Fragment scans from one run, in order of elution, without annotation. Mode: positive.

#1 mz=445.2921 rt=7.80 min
445.2936,"999"  443.3171,"82"  427.3504,"80"  165.0862,"65"  79.0540,"58"  95.0820,"54"  426.3888,"54"  425.3685,"53"  157.0972,"50"  191.1105,"46"  169.0526,"39"  425.3270,"39"  427.2526,"39"  121.0990,"36"  83.0846,"34"  306.9470,"34"  234.2984,"33"  443.2588,"33"

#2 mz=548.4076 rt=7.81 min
548.4083,"999"  376.3918,"585"  377.3981,"247"  545.3712,"180"  155.0086,"160"  530.3898,"108"  394.4020,"88"  505.3700,"85"  395.4065,"72"  376.3412,"47"  337.1051,"46"  474.3758,"41"  149.0519,"39"  217.8253,"35"  394.3503,"35"  393.3307,"33"  504.3464,"33"  546.3993,"33"

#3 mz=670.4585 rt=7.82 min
670.4569,"999"  667.5085,"249"  668.5117,"153"  668.4831,"131"  186.1260,"89"  667.9790,"88"  244.1680,"78"  117.0886,"74"  325.1969,"74"  215.1473,"71"  659.9711,"54"  81.0317,"52"  667.4450,"49"  365.1363,"43"  175.1292,"34"  668.3857,"33"  342.2057,"31"  127.0756,"30"

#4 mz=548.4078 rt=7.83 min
548.4095,"999"  376.3933,"242"  545.3735,"156"  546.3787,"76"  394.3994,"74"  545.8714,"67"  155.0123,"66"  531.4102,"44"  377.3976,"41"  530.3933,"40"  179.1055,"36"  541.3306,"36"  161.1349,"35"  529.4161,"35"  101.0635,"31"  188.1162,"31"  80.0993,"30"  374.3130,"29"

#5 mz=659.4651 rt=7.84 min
117.0891,"999"  186.1272,"787"  175.1328,"784"  215.1472,"727"  233.1736,"389"  291.2184,"327"  273.1764,"275"  643.4447,"240"  244.1635,"220"  657.3986,"220"  99.0791,"215"  118.0941,"212"  101.0940,"188"  157.0971,"171"  81.0294,"169"  505.3397,"169"  204.1532,"166"  302.2074,"166"

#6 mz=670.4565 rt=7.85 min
670.4597,"999"  215.1446,"119"  667.5084,"95"  175.1316,"70"  668.5105,"67"  244.1641,"65"  667.4496,"64"  117.0882,"61"  667.3813,"51"  667.9823,"51"  186.1231,"45"  389.2518,"44"  81.0305,"36"  563.3741,"36"  99.0788,"36"  415.2340,"36"  659.4702,"31"  505.3513,"30"

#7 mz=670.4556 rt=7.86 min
670.4564,"999"  117.0885,"105"  668.4985,"89"  667.9847,"63"  667.4636,"41"  215.1443,"39"  244.1663,"38"  667.5068,"38"  365.1421,"35"  186.1237,"34"  233.1772,"32"  659.9796,"30"  331.2266,"29"  447.2964,"25"  273.1762,"24"  175.1301,"22"  163.0742,"22"  621.4214,"22"

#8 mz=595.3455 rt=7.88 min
595.3452,"999"  539.2820,"58"  310.3095,"26"  163.0772,"20"  540.2935,"20"  593.3809,"20"  592.4269,"17"  443.3293,"17"  592.3568,"17"  593.5957,"16"  577.4809,"15"  457.2376,"15"  438.2803,"14"  593.4708,"14"  591.2587,"12"  438.3691,"11"  441.3573,"11"  257.0314,"10"

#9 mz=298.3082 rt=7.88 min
256.2626,"999"  298.3102,"341"  257.2663,"202"

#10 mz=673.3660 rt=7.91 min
670.4554,"999"  670.9556,"879"  673.3665,"699"  671.4630,"330"  407.2029,"181"  669.9465,"128"  670.5396,"66"  657.4561,"44"  670.6738,"40"  671.5715,"38"  669.4574,"32"  279.1261,"31"  367.7805,"31"  337.1085,"30"  617.3148,"30"

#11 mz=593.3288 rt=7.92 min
593.3295,"999"  539.2741,"209"  591.4044,"201"  538.2688,"189"  310.3078,"135"  470.3465,"119"  591.4647,"117"  481.2135,"116"  537.2672,"112"  590.4440,"109"  309.3299,"82"  578.5510,"80"  579.5108,"77"  590.3958,"70"  104.1049,"68"  279.2366,"68"  574.4040,"68"  205.1307,"65"

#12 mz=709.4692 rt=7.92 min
709.4645,"999"  365.1366,"577"  707.3961,"170"  357.2620,"157"  707.4901,"128"  706.4736,"95"  401.2924,"89"  366.1402,"86"  99.0768,"84"  706.3799,"76"  117.0916,"66"  707.9645,"61"  153.0929,"60"  227.1773,"60"  292.2358,"60"  179.1497,"58"  695.5251,"58"  199.1516,"57"

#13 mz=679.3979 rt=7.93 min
365.1359,"999"  337.1050,"564"  366.1382,"265"  677.3954,"112"  677.4508,"88"  357.2806,"81"  199.1325,"71"  676.3784,"70"  547.3870,"68"  117.0888,"67"  293.1789,"55"  338.1047,"55"  227.1413,"54"  676.5353,"54"  677.6047,"54"  256.1908,"52"  438.2575,"52"  173.0911,"50"

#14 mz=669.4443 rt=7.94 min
669.4471,"999"  666.4325,"583"  667.4517,"256"  667.3838,"248"  667.5135,"220"  407.2015,"200"  232.9799,"187"  185.1143,"183"  365.1357,"183"  666.9849,"172"  243.1653,"159"  357.2763,"144"  215.1436,"114"  157.1209,"99"  401.0425,"97"  543.2393,"97"  175.1292,"95"  400.7779,"95"

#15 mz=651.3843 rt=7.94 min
337.1039,"999"  338.1043,"215"  648.4276,"215"  279.0027,"163"  204.9888,"157"  577.3212,"153"  250.9936,"139"  649.4216,"120"  521.2486,"112"  648.3893,"109"  115.0753,"81"  175.1302,"81"  595.3327,"79"  648.8988,"79"  338.0201,"75"  168.1190,"63"  353.0592,"61"  188.9944,"58"

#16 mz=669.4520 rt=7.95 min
669.4503,"999"  666.4414,"288"  365.1378,"243"  667.4551,"213"  667.5096,"157"  186.1232,"130"  325.1975,"102"  272.1784,"100"  360.7514,"98"  666.9690,"98"  401.2035,"93"  117.0926,"89"  233.0340,"78"  525.5211,"78"  175.1326,"75"  407.2094,"75"  213.1162,"72"  133.0802,"71"

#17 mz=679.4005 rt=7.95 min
365.1407,"999"  679.4012,"824"  337.1063,"654"  365.1023,"198"  338.1057,"181"  117.0875,"164"  305.2851,"148"  677.3885,"144"  603.3441,"121"  366.1436,"114"  208.2314,"104"  677.4688,"102"  536.5173,"92"  175.1322,"85"  337.0637,"85"  675.4438,"85"  676.4153,"85"  537.4981,"81"

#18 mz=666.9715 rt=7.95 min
665.4379,"999"  365.1389,"273"  357.2615,"191"  215.1457,"106"  663.9489,"96"  115.0719,"92"  393.1981,"87"  481.2544,"83"  663.4525,"77"  387.2370,"75"  664.4344,"75"  326.2067,"74"  665.3416,"74"  664.4818,"72"  302.2073,"71"  323.0894,"67"  87.0474,"65"  663.8920,"64"

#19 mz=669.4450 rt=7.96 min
669.4465,"999"  667.4531,"474"  666.4348,"395"  365.1397,"351"  525.5099,"203"  666.3905,"168"  175.1348,"165"  389.2540,"141"  655.4594,"133"  625.4160,"130"  666.9722,"130"  247.0174,"118"  129.0959,"115"  666.5003,"112"  99.0748,"109"  215.1407,"106"  311.2919,"106"  339.2289,"103"

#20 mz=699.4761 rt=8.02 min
699.4763,"999"  696.9958,"104"  697.5031,"87"  244.1658,"85"  175.1287,"81"  117.0898,"61"  401.2259,"58"  215.1429,"39"  306.2778,"36"  688.4855,"31"  302.2103,"30"  234.1775,"27"  514.3696,"27"  273.2246,"26"  389.2559,"25"  313.1951,"24"  195.1208,"23"  361.2381,"22"

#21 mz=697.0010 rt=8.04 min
697.0000,"999"  186.1232,"768"  215.1432,"670"  117.0895,"639"  563.3846,"515"  302.2082,"480"  688.5042,"386"  688.9854,"382"  447.2925,"342"  233.1746,"315"  677.4420,"266"  695.4723,"253"  389.2421,"240"  175.1278,"235"  621.4185,"222"  689.4720,"204"  694.4698,"204"  83.0826,"200"

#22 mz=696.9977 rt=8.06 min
696.9992,"999"  117.0870,"611"  215.1423,"555"  447.2966,"481"  175.1348,"434"  186.1263,"298"  273.1862,"289"  688.9923,"273"  115.0749,"254"  563.3718,"233"  389.2466,"208"  302.2147,"205"  157.1032,"195"  360.2466,"186"  694.5087,"186"  311.2908,"174"  331.7280,"174"  101.0916,"158"

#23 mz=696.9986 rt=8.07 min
697.0056,"999"  175.1344,"864"  117.0888,"734"  505.3375,"476"  233.1726,"421"  244.1613,"421"  695.4550,"417"  447.2955,"413"  679.4567,"358"  694.5208,"350"  331.2285,"325"  563.3792,"320"  311.2952,"312"  621.4187,"312"  331.2077,"287"  506.3300,"282"  688.5141,"257"  215.1470,"253"

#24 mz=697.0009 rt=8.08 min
697.0020,"999"  244.1624,"552"  117.0909,"443"  115.0732,"289"  693.4657,"276"  447.2916,"272"  291.2222,"259"  371.2411,"259"  695.4528,"259"  328.7562,"255"  157.1137,"247"  337.0971,"242"  389.2693,"242"  503.3136,"238"  694.4864,"234"  331.2163,"213"  302.2174,"205"  563.3801,"205"

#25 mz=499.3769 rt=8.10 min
499.3747,"999"  497.3726,"111"  496.5697,"49"  191.1040,"43"  243.1214,"43"  429.3428,"38"  496.8253,"35"  439.2623,"31"  212.2376,"28"  346.2180,"28"  181.1448,"27"  469.0333,"26"  111.0784,"25"  317.2280,"23"  404.3246,"23"  200.9562,"22"  277.1749,"22"  280.3064,"21"

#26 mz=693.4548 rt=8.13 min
693.4565,"999"  505.3490,"104"  691.4730,"85"  437.2089,"46"  227.1229,"45"  690.7889,"31"  211.0952,"27"  506.3527,"26"  357.2777,"24"  247.1656,"24"  299.2590,"22"  690.5269,"21"  281.2460,"20"  690.4712,"18"  483.3721,"18"  255.1212,"15"  125.0854,"15"  99.0794,"14"

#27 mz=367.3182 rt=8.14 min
365.1356,"999"  367.3182,"444"

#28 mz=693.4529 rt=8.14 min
693.4548,"999"  691.4737,"208"  509.3779,"80"  505.3488,"67"  691.3794,"66"  117.0915,"64"  93.0511,"63"  133.1047,"62"  139.0769,"62"  227.1280,"62"  397.2195,"56"  346.3413,"52"  244.1632,"47"  211.0990,"46"  125.0975,"44"  690.4481,"44"  317.2686,"42"  345.3327,"36"

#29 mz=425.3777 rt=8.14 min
425.3783,"999"  423.3188,"637"  203.1782,"568"  359.2033,"520"  95.0836,"493"  407.3647,"479"  161.1352,"390"  131.0825,"383"  147.1142,"356"  180.9913,"356"  83.0843,"349"  133.0978,"349"  147.0117,"335"  135.1144,"315"  215.1757,"308"  409.3357,"308"  121.0979,"301"  189.1677,"301"

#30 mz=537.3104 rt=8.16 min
537.3110,"999"  535.3979,"112"  282.2739,"104"  299.3047,"91"  534.3690,"84"  281.2883,"76"  87.0413,"38"  487.4990,"38"  522.9323,"38"  99.0827,"37"  145.0988,"32"  405.2068,"32"  455.2439,"32"  388.3849,"31"  235.1788,"30"  237.1239,"30"  350.1707,"29"  419.2292,"29"

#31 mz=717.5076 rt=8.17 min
186.1254,"999"  117.0894,"952"  414.2985,"750"  175.1305,"716"  87.0438,"489"  244.1664,"394"  415.2243,"377"  715.4951,"373"  415.2980,"291"  204.1584,"270"  233.1728,"261"  715.5361,"261"  215.1790,"257"  211.0939,"253"  291.2173,"240"  717.5125,"236"  302.2058,"223"  593.3263,"214"

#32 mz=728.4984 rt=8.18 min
728.4995,"999"  414.3006,"281"  726.5226,"248"  726.0261,"224"  117.0895,"89"  724.6007,"79"  273.1918,"78"  724.9703,"78"  725.4830,"74"  186.1256,"71"  244.1582,"67"  215.1372,"64"  298.3097,"59"  115.0772,"58"  430.2835,"53"  725.3835,"50"  175.1338,"49"  81.0303,"47"

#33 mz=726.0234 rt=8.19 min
723.6013,"999"  723.3940,"909"  726.0230,"829"  117.0916,"721"  723.4725,"448"  621.3328,"444"  723.5308,"378"  724.3888,"357"  593.3262,"343"  724.4652,"343"  233.1763,"333"  244.1666,"330"  101.0699,"323"  215.1388,"281"  175.1372,"222"  298.3116,"194"  519.2659,"194"  724.0546,"180"

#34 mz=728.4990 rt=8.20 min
728.4972,"999"  726.0200,"181"  117.0884,"125"  726.5200,"107"  725.4661,"71"  233.1707,"61"  244.1681,"61"  186.1246,"51"  389.2456,"46"  175.1316,"44"  331.2182,"43"  563.3738,"38"  725.4039,"37"  447.2913,"32"  717.5075,"31"  621.4277,"30"  505.3331,"29"  360.2491,"28"

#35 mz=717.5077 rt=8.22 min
117.0889,"999"  175.1309,"763"  186.1220,"378"  233.1752,"378"  273.1845,"347"  215.1452,"343"  244.1680,"328"  87.0417,"306"  99.0822,"298"  291.2188,"263"  176.1387,"230"  679.4644,"226"  447.2953,"213"  101.0955,"199"  414.2999,"197"  81.0309,"187"  311.2094,"168"  714.5366,"168"

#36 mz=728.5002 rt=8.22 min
728.5006,"999"  726.0219,"118"  726.5208,"96"  117.0891,"79"  215.1489,"62"  233.1736,"47"  725.4727,"36"  175.1347,"35"  273.1945,"28"  724.9803,"26"  718.0073,"25"  302.2154,"22"  725.9657,"21"  184.0738,"20"  291.2180,"20"  389.2588,"20"  725.4052,"19"  724.4752,"19"

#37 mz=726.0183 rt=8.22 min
726.0214,"999"  117.0904,"944"  724.4645,"764"  175.1327,"695"  723.3873,"695"  273.1899,"530"  244.1630,"454"  723.4698,"411"  233.1720,"402"  108.0843,"387"  724.3988,"347"  87.0412,"335"  447.2914,"286"  722.5809,"262"  313.1950,"259"  685.4243,"241"  717.5060,"219"  302.7094,"186"

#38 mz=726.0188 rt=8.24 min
723.3938,"999"  726.0183,"943"  724.4752,"616"  724.3958,"468"  175.1280,"458"  117.0905,"443"  722.5851,"394"  273.1885,"366"  718.0129,"306"  723.5887,"304"  505.3347,"276"  389.2524,"272"  87.0418,"240"  233.1711,"239"  215.1446,"237"  447.2892,"237"  244.1676,"233"  723.4865,"214"

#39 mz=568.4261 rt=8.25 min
568.4263,"999"  476.3596,"203"  145.1021,"166"  195.1105,"140"  159.1165,"120"  477.3571,"103"  282.2803,"98"  565.5561,"95"  121.0998,"94"  147.1165,"91"  183.1243,"91"  175.1433,"78"  131.0871,"76"  224.1507,"76"  97.1008,"72"  338.2555,"69"  565.4565,"69"  227.1500,"68"

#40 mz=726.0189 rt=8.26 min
726.0198,"999"  723.3889,"758"  117.0890,"703"  724.4615,"472"  724.4018,"450"  723.4788,"393"  175.1288,"348"  273.1870,"331"  505.3343,"279"  233.1741,"265"  389.2569,"263"  722.4941,"254"  563.3762,"224"  621.4347,"224"  667.3240,"182"  447.3171,"164"  723.5297,"160"  108.0843,"156"

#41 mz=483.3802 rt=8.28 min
483.3814,"999"  480.5488,"100"  481.5393,"94"  481.3832,"50"  131.0861,"45"  481.3530,"45"  109.0660,"42"  480.5102,"38"  319.1091,"36"  127.0766,"33"  163.8711,"31"  231.2204,"31"  455.9274,"31"  346.2458,"29"  81.0677,"28"  481.2675,"28"  85.0994,"27"  344.1528,"27"

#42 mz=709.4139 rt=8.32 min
709.4131,"999"  707.3964,"394"  365.1339,"123"  337.1057,"101"  653.3474,"74"  175.1345,"56"  579.2793,"52"  233.1722,"47"  707.5786,"46"  707.4948,"40"  204.1574,"35"  706.9611,"35"  251.1249,"32"  157.1203,"31"  651.3381,"30"  706.4844,"30"  117.0875,"26"  145.1016,"20"

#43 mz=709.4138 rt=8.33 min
709.4138,"999"  707.4007,"335"  365.1372,"70"  707.4667,"58"  337.1053,"40"  653.3549,"40"  651.3451,"32"  654.3574,"28"  366.1411,"25"  579.2762,"18"  523.2089,"18"  338.1085,"17"  475.1925,"15"  652.3337,"14"  580.2774,"14"  607.3597,"13"  597.2895,"13"  315.0354,"13"

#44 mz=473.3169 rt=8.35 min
361.1927,"999"  473.3184,"859"  417.2530,"519"  305.1297,"502"  249.0672,"493"  362.1970,"244"  418.2621,"147"  306.1357,"96"  471.3282,"80"  250.0707,"55"  363.2051,"48"  361.1386,"34"

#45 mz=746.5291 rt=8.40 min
117.0897,"999"  175.1312,"828"  186.1223,"429"  273.1886,"384"  244.1637,"378"  233.1768,"373"  447.2930,"371"  744.8396,"298"  505.3373,"293"  563.3719,"270"  81.0293,"242"  99.0799,"237"  679.4622,"216"  737.5096,"201"  215.1437,"183"  291.2132,"183"  389.2480,"180"  115.0731,"171"

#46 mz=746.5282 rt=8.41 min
117.0891,"999"  175.1326,"735"  186.1212,"574"  215.1464,"556"  244.1664,"428"  273.1888,"419"  233.1695,"400"  389.2638,"314"  81.0292,"282"  679.4637,"258"  563.3758,"238"  291.2095,"225"  621.4138,"217"  99.0794,"211"  157.1203,"205"  115.0753,"190"  622.4183,"187"  302.2055,"179"

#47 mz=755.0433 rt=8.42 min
755.0410,"999"  117.0898,"508"  244.1652,"300"  273.1873,"286"  563.3732,"286"  175.1330,"280"  186.1246,"241"  302.2060,"228"  447.2923,"222"  746.5283,"200"  737.5002,"190"  389.2486,"180"  505.3300,"172"  87.0418,"165"  621.4243,"165"  99.0785,"155"  747.0428,"152"  679.4535,"151"

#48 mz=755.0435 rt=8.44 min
755.0424,"999"  117.0890,"379"  233.1759,"283"  447.2912,"266"  175.1316,"238"  215.1454,"229"  389.2537,"194"  563.3764,"180"  505.3318,"175"  747.0261,"171"  273.1863,"170"  244.1634,"166"  81.0292,"159"  752.5800,"154"  737.5068,"149"  746.5338,"146"  115.0739,"142"  621.4259,"142"

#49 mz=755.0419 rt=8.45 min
755.0413,"999"  117.0893,"445"  447.2928,"280"  505.3326,"258"  233.1726,"256"  563.3800,"232"  302.2076,"226"  273.1889,"220"  389.2490,"216"  621.4128,"199"  746.5286,"194"  737.5021,"170"  175.1323,"158"  751.5016,"148"  747.0381,"145"  752.5687,"144"  564.3704,"142"  215.1448,"118"

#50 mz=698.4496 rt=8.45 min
698.4504,"999"  87.0419,"331"  695.9681,"317"  696.4709,"267"  306.2797,"91"  229.1421,"74"  81.0284,"47"  203.1267,"43"  186.1219,"42"  287.1838,"38"  696.4229,"38"  675.4465,"37"  695.4868,"36"  695.4703,"35"  233.1749,"34"  302.2081,"33"  475.2955,"32"  605.3146,"32"

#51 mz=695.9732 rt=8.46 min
87.0427,"999"  695.9741,"885"  693.5186,"540"  117.0895,"384"  693.4467,"255"  99.0785,"204"  694.0009,"202"  287.1848,"191"  258.1557,"184"  694.4550,"184"  692.4863,"173"  203.1236,"143"  145.0889,"125"  173.1162,"123"  200.1167,"112"  81.0294,"105"  233.1806,"105"  652.4441,"99"

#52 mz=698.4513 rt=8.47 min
698.4526,"999"  695.9738,"357"  696.4713,"233"  87.0415,"168"  695.5463,"80"  229.1459,"62"  306.2808,"42"  117.0899,"41"  175.1339,"39"  101.0580,"39"  99.0813,"31"  675.9390,"30"  452.6875,"29"  157.1223,"27"  287.1804,"26"  203.1259,"26"  283.2620,"26"  199.1271,"25"

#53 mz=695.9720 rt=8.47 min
87.0426,"999"  695.9694,"679"  693.4886,"233"  694.4573,"174"  552.5458,"118"  203.1268,"115"  229.1425,"111"  675.4559,"105"  287.1810,"100"  522.5244,"92"  692.4889,"92"  543.3456,"89"  693.4363,"89"  693.9999,"87"  287.6848,"81"  568.2272,"81"  511.0088,"79"  81.0301,"78"

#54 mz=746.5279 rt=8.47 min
244.1652,"999"  117.0892,"879"  744.8442,"814"  101.0926,"798"  215.1448,"761"  273.1865,"753"  115.0749,"626"  175.1338,"593"  302.2027,"591"  389.2519,"528"  621.4194,"488"  743.5208,"483"  563.3757,"476"  447.2926,"458"  185.1137,"393"  99.0782,"388"  387.2385,"383"  233.1756,"381"

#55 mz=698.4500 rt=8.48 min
698.4492,"999"  87.0425,"253"  695.9749,"220"  696.4641,"159"  81.0303,"83"  695.5272,"66"  203.1279,"56"  200.1211,"41"  695.4261,"37"  696.4072,"36"  306.2789,"34"  676.0051,"31"  239.0838,"29"  233.1789,"29"  125.0927,"28"  475.2921,"28"  617.4056,"28"  417.2437,"27"

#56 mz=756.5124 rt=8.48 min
756.5103,"999"  754.0239,"159"  754.5320,"144"  117.0902,"102"  186.1239,"89"  175.1316,"86"  389.2518,"85"  445.2713,"85"  679.4722,"78"  737.5111,"76"  185.1185,"74"  505.3393,"74"  447.3043,"72"  563.3711,"68"  115.0710,"64"  331.2117,"58"  753.4747,"55"  365.1436,"54"

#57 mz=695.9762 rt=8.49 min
695.9722,"999"  87.0428,"899"  203.1274,"352"  693.4986,"291"  693.4559,"254"  200.1260,"220"  647.4114,"207"  694.4195,"201"  229.1488,"159"  359.2056,"159"  676.4395,"148"  284.7074,"146"  692.4805,"138"  316.2062,"130"  559.5013,"122"  692.5287,"122"  313.1995,"119"  176.1347,"117"

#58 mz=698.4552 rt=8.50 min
698.4510,"999"  696.4761,"271"  87.0427,"252"  695.9705,"192"  696.5318,"123"  695.4716,"100"  203.1269,"71"  675.9514,"58"  166.0919,"57"  175.1379,"51"  229.1330,"50"  145.0821,"48"  694.5206,"48"  213.1322,"47"  258.1603,"47"  159.1171,"45"  493.3910,"44"  670.6558,"44"

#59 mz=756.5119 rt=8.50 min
756.5107,"999"  754.0329,"214"  389.2527,"138"  754.5101,"108"  117.0909,"101"  175.1336,"100"  337.1033,"97"  753.5393,"97"  115.0724,"95"  621.4174,"92"  273.1891,"88"  737.5001,"86"  503.3245,"78"  101.0941,"74"  753.5078,"74"  427.2777,"63"  505.3344,"61"  186.1286,"59"

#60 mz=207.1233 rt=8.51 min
165.1125,"999"  207.1248,"866"  124.0858,"262"  148.0838,"261"  166.1154,"74"  166.0970,"70"  200.9624,"34"  149.0853,"33"  83.0588,"30"

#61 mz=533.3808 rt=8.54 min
533.3810,"999"  282.2842,"25"  531.3643,"20"  446.7643,"9"  505.3617,"9"  133.0853,"8"  261.1765,"8"  167.1083,"8"  198.0455,"8"  173.1054,"8"  149.1344,"7"  274.1150,"7"  475.3610,"7"  261.2244,"7"  81.0709,"7"  111.1292,"7"  125.0579,"6"  283.2814,"6"

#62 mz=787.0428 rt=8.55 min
787.0424,"999"  784.0662,"168"  784.5633,"167"  588.5366,"131"  260.2358,"128"  750.5872,"90"  785.0660,"76"  117.0894,"75"  589.5408,"73"  751.5876,"52"  243.2101,"50"  783.5988,"46"  606.5558,"46"  233.1734,"35"  302.2060,"35"  186.1218,"34"  175.1334,"33"  215.1427,"28"

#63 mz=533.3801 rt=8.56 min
533.3815,"999"  531.3768,"63"  282.2774,"26"  530.4106,"20"  249.1405,"15"  173.8889,"14"  495.3754,"14"  530.3569,"13"  531.4536,"13"  275.1431,"12"  268.3020,"12"  225.0464,"12"  264.2773,"11"  303.2244,"10"  199.1214,"10"  113.1212,"9"  267.2755,"9"  473.3713,"9"

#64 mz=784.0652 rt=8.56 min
784.0656,"999"  260.2367,"451"  750.5878,"442"  588.5379,"433"  781.5861,"357"  117.0900,"327"  751.5823,"240"  175.1317,"239"  563.3774,"221"  589.5361,"213"  244.1650,"189"  679.4633,"187"  781.4625,"184"  606.5423,"174"  243.2111,"151"  505.3271,"151"  389.2525,"143"  447.2972,"138"

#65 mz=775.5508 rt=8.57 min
117.0908,"999"  175.1324,"986"  186.1258,"599"  273.1856,"543"  215.1474,"485"  244.1644,"481"  302.2057,"404"  447.2971,"397"  233.1732,"380"  621.4209,"349"  101.0944,"336"  389.2567,"331"  679.4579,"312"  157.1183,"281"  563.3737,"281"  505.3335,"263"  773.5310,"252"  291.2168,"236"

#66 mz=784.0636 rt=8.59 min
784.0641,"999"  117.0894,"437"  175.1335,"294"  505.3370,"201"  389.2501,"200"  621.4177,"198"  447.2926,"185"  782.0920,"158"  273.1879,"155"  215.1445,"151"  775.5475,"145"  99.0781,"137"  588.5305,"136"  776.0679,"136"  186.1230,"132"  563.3828,"132"  781.5732,"125"  244.1647,"111"

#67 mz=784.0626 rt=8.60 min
784.0640,"999"  117.0897,"258"  447.2896,"219"  175.1331,"201"  186.1235,"176"  273.1871,"151"  781.5743,"149"  505.3297,"149"  621.4213,"147"  563.3757,"143"  331.2098,"136"  244.1671,"117"  389.2504,"117"  302.2048,"114"  679.4601,"107"  99.0788,"107"  215.1443,"105"  782.0895,"98"

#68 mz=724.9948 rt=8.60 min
724.9905,"999"  87.0424,"931"  117.0913,"506"  722.5125,"416"  233.1752,"241"  175.1320,"230"  200.1195,"229"  99.0786,"203"  115.0757,"188"  723.0289,"181"  721.4949,"150"  505.3333,"142"  721.5428,"140"  291.2168,"137"  157.1227,"126"  337.0942,"125"  723.4493,"118"  89.0580,"113"

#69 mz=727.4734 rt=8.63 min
727.4726,"999"  724.9960,"332"  725.4920,"235"  87.0427,"188"  117.0896,"133"  203.1261,"63"  175.1324,"57"  233.1729,"55"  115.0755,"53"  229.1451,"53"  108.0843,"42"  99.0792,"38"  704.9718,"37"  337.1028,"33"  81.0295,"33"  316.2064,"31"  258.1639,"30"  101.0961,"29"

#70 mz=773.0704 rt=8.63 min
117.0899,"999"  186.1227,"707"  175.1327,"657"  273.1865,"565"  215.1453,"552"  447.2923,"522"  621.4199,"480"  244.1667,"459"  101.0951,"388"  389.2490,"388"  563.3765,"362"  233.1744,"360"  505.3356,"354"  115.0756,"344"  99.0791,"342"  302.2068,"288"  679.4545,"288"  157.1224,"285"

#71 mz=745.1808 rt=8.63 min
745.1804,"999"  743.5320,"346"  117.0899,"160"  743.1929,"156"  175.1351,"141"  337.1011,"133"  742.5267,"118"  380.2451,"111"  186.1232,"89"  438.2870,"89"  325.2177,"77"  679.4542,"77"  741.4947,"74"  741.9859,"68"  737.5055,"64"  742.9943,"64"  738.5006,"60"  255.1621,"59"

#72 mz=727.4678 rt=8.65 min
727.4752,"999"  725.4894,"178"  724.9883,"176"  87.0425,"170"  175.1307,"130"  117.0895,"119"  233.1750,"118"  337.1044,"99"  108.0865,"85"  195.1503,"70"  704.4661,"65"  115.0738,"54"  685.4469,"53"  679.4591,"51"  200.1243,"48"  244.1465,"47"  253.1908,"44"  118.0953,"43"

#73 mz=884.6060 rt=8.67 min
884.6074,"999"  347.0925,"36"  722.5624,"30"  365.1020,"18"  723.5621,"17"  881.5980,"17"  881.6266,"15"  467.3766,"10"  259.0731,"8"  465.3566,"8"  87.0451,"8"  101.0706,"8"  882.6114,"8"  881.5468,"7"  175.1336,"6"  771.5248,"6"  881.8313,"6"  466.5328,"6"

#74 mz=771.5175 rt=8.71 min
771.5188,"999"  769.5318,"301"  769.0331,"272"  244.1642,"111"  175.1329,"93"  117.0868,"90"  768.5193,"90"  81.0304,"88"  260.2346,"87"  215.1442,"81"  273.1865,"74"  233.1704,"72"  447.2920,"68"  115.0723,"64"  371.2354,"62"  503.3222,"62"  713.5933,"55"  231.2122,"52"

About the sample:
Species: Homo sapiens
Mass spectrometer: maXis
Preparation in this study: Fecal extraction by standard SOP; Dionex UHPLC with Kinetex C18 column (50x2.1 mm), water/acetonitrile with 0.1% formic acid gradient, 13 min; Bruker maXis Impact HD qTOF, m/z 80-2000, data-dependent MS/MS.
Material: feces
Study: Danone fermentation study
Keywords: fecal, fermentation, fermented foods
